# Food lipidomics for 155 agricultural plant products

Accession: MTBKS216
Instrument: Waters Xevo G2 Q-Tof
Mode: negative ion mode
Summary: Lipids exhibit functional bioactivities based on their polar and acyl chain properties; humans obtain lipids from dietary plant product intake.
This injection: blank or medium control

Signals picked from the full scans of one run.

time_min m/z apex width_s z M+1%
1.44 109.040 6.1e2 4 - -
1.44 430.636 4.6e2 2 - -
1.46 197.807 6.6e2 1 - -
1.47 180.840 5.8e2 6 - -
1.47 214.879 6.0e2 3 - -
1.47 219.846 5.4e2 5 - -
1.48 141.866 4.8e2 4 - -
1.52 168.887 5.3e2 5 - -
1.52 160.843 5.3e2 3 - -
1.53 221.842 4.6e2 3 - -
1.54 187.862 8.1e2 3 - -
1.55 322.717 4.4e2 2 - -
1.55 162.842 4.1e2 3 - -
1.60 162.841 4.2e2 3 - -
1.60 102.946 4.1e2 2 - -
1.61 176.842 1.1e3 8 - -
1.62 214.881 4.4e2 6 - -
1.63 160.845 4.5e2 4 - -
1.64 168.887 4.9e2 4 - -
1.64 322.716 4.4e2 4 - -
1.67 162.839 7.4e2 1 - -
1.67 134.864 6.5e2 1 - -
1.67 216.878 4.3e2 2 - -
1.68 109.040 6.4e2 2 - -
1.72 243.903 6.0e2 2 - -
1.73 141.869 5.0e2 5 - -
1.73 322.711 4.6e2 3 - -
1.74 219.846 6.7e2 5 - -
1.75 197.808 5.1e2 2 - -
1.75 320.719 4.0e2 2 - -
1.77 109.041 5.1e2 3 - -
1.78 187.861 6.8e2 12 - -
1.81 487.295 6.4e2 4 - -
1.82 485.284 1.1e4 4 - -
1.83 176.844 1.0e3 22 - -
1.85 178.842 1.7e3 47 - -
1.85 180.839 6.3e2 6 - -
1.85 221.845 5.3e2 5 - -
1.88 168.885 6.6e2 3 - -
1.89 219.847 5.5e2 3 - -
1.92 144.882 5.1e2 2 - -
1.93 189.859 4.5e2 8 - -
1.94 214.879 4.2e2 6 - -
1.95 160.842 6.6e2 6 - -
1.96 187.859 6.9e2 4 - -
1.97 168.888 5.0e2 2 - -
1.99 322.714 4.2e2 4 - -
2.01 320.712 4.3e2 2 - -
2.02 189.859 5.4e2 8 - -
2.07 168.885 4.1e2 3 - -
2.08 187.861 8.6e2 8 - -
2.09 141.868 5.3e2 7 - -
2.11 320.722 4.1e2 5 - -
2.13 187.864 6.0e2 4 - -
2.14 195.812 7.2e2 5 - -
2.14 219.847 6.5e2 3 - -
2.15 160.842 6.1e2 3 - -
2.15 221.842 4.7e2 10 - -
2.17 627.367 9.7e2 5 - -
2.18 610.373 1.0e4 5 1 32
2.18 550.353 1.1e3 4 - -
2.19 611.373 3.2e3 3 1 20
2.19 600.346 7.5e2 4 1 34
2.19 662.338 6.4e2 5 - -
2.22 219.847 7.1e2 5 - -
2.23 176.844 1.3e3 21 - -
2.23 627.357 5.4e2 4 - -
2.23 141.868 5.0e2 2 - -
2.23 322.713 4.2e2 2 - -
2.24 109.041 6.7e2 2 - -
2.24 195.815 4.4e2 2 - -
2.25 187.860 6.6e2 1 - -
2.26 187.864 8.0e2 2 - -
2.27 189.857 6.0e2 7 - -
2.27 144.881 4.5e2 1 - -
2.28 162.840 5.7e2 6 - -
2.30 219.846 8.2e2 4 - -
2.30 160.843 6.4e2 1 - -
2.32 141.868 8.1e2 1 - -
2.36 195.814 4.2e2 5 - -
2.37 187.858 7.5e2 3 - -
2.37 141.868 5.3e2 2 - -
2.39 109.042 6.0e2 2 - -
2.41 143.867 5.8e2 2 - -
2.41 610.372 4.8e2 2 1 30
2.42 176.846 7.9e2 2 - -
2.43 243.895 5.7e2 3 - -
2.43 187.860 5.1e2 2 - -
2.44 221.842 6.3e2 2 - -
2.44 142.882 4.8e2 2 - -
2.45 162.839 6.4e2 3 - -
2.45 141.869 6.3e2 2 - -
2.45 197.809 6.2e2 5 - -
2.45 144.882 4.9e2 2 - -
2.47 322.720 4.4e2 3 - -
2.48 221.840 1.0e3 2 - -
2.49 221.845 5.1e2 3 - -
2.51 195.811 5.6e2 2 - -
2.51 189.858 4.1e2 6 - -
2.54 180.840 8.1e2 16 - -
